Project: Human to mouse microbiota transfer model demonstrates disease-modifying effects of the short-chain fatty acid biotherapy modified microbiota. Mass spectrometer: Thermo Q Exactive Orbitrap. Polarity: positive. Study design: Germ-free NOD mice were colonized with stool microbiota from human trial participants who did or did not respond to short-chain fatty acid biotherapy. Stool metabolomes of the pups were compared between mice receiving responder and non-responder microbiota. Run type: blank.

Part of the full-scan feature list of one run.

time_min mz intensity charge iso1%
4.36 134.0895 1.0e5 - -
4.37 219.0869 1.9e5 - -
4.37 128.9488 1.8e5 - -
4.37 679.4514 1.7e5 - -
4.37 95.0856 1.5e5 - -
4.37 163.1119 1.4e5 - -
4.37 140.0821 1.1e5 - -
4.39 135.1171 3.8e5 - -
4.39 235.1697 2.4e5 - -
4.39 186.1859 1.9e5 - -
4.39 181.1229 1.8e5 - -
4.39 165.0914 1.4e5 - -
4.39 243.1596 1.3e5 - -
4.39 254.1857 1.0e5 - -
4.40 298.2377 1.3e5 - -
4.42 122.0966 3.9e5 - -
4.42 343.2960 3.4e5 - -
4.42 272.2219 1.8e5 - -
4.42 334.3317 1.7e5 - -
4.42 121.0286 1.7e5 - -
4.42 228.2326 1.3e5 - -
4.42 222.1493 1.2e5 - -
4.44 284.2954 2.1e5 - -
4.44 217.1588 1.5e5 - -
4.44 184.1701 1.3e5 - -
4.44 144.1023 1.3e5 - -
4.44 167.1434 1.2e5 - -
4.44 111.0443 1.1e5 - -
4.44 161.0709 9.1e4 - -
4.45 351.7523 3.0e5 - -
4.45 210.1701 2.4e5 - -
4.45 139.1120 2.2e5 - -
4.45 171.1384 1.5e5 - -
4.45 245.0786 1.5e5 - -
4.45 154.0867 1.2e5 - -
4.45 224.1636 1.1e5 - -
4.45 204.1602 1.1e5 - -
4.47 158.1180 2.4e5 - -
4.47 269.2146 1.5e5 - -
4.47 284.2220 1.4e5 - -
4.47 137.0964 1.3e5 - -
4.47 165.1279 1.3e5 - -
4.47 308.2435 1.1e5 - -
4.48 116.1072 2.3e5 - -
4.48 175.0969 2.1e5 - -
4.48 329.0058 1.9e5 - -
4.48 199.1798 1.8e5 - -
4.48 409.3428 1.7e5 - -
4.48 233.1752 1.5e5 - -
4.48 124.0395 1.4e5 - -
4.50 109.1014 4.1e5 - -
4.50 242.1867 1.6e5 - -
4.50 247.1544 1.6e5 - -
4.50 184.1338 1.6e5 - -
4.50 227.1284 1.6e5 - -
4.50 302.2694 1.5e5 - -
4.50 286.2744 1.3e5 - -
4.50 150.0918 1.1e5 - -
4.50 125.0713 8.6e4 - -
4.51 174.1494 3.5e5 - -
4.51 216.1387 2.1e5 - -
4.51 256.1657 1.8e5 - -
4.51 287.2381 1.7e5 - -
4.51 178.1233 1.4e5 - -
4.51 235.1550 1.3e5 - -
4.51 217.1807 1.2e5 - -
4.53 475.3260 3.2e5 - -
4.53 494.2855 1.9e5 - -
4.53 107.9670 1.4e5 - -
4.53 203.1077 1.3e5 - -
4.53 405.1996 1.2e5 - -
4.53 183.1498 1.1e5 - -
4.54 228.1602 2.2e5 - -
4.54 173.1733 1.4e5 - -
4.54 172.0975 1.3e5 - -
4.54 215.1846 1.2e5 - -
4.56 156.1386 3.1e5 - -
4.56 193.1347 2.3e5 - -
4.56 259.2386 1.6e5 - -
4.56 223.1078 1.3e5 - -
4.56 207.1331 1.3e5 - -
4.56 429.2792 1.1e5 - -
4.57 129.1276 2.7e5 - -
4.57 264.1813 2.0e5 - -
4.57 327.0086 1.8e5 - -
4.57 499.4057 1.4e5 - -
4.57 113.3348 1.2e5 - -
4.57 251.1650 1.1e5 - -
4.57 163.1479 9.5e4 - -
4.59 144.1387 3.8e5 - -
4.59 235.1370 3.6e5 - -
4.59 236.1380 1.6e5 - -
4.59 322.2385 1.2e5 - -
4.61 313.1760 3.0e5 - -
4.61 149.0965 2.6e5 - -
4.61 279.0941 2.1e5 - -
4.61 246.1340 1.9e5 - -
4.61 304.2674 1.6e5 - -
4.61 195.0660 1.6e5 - -
4.61 243.1706 1.5e5 - -
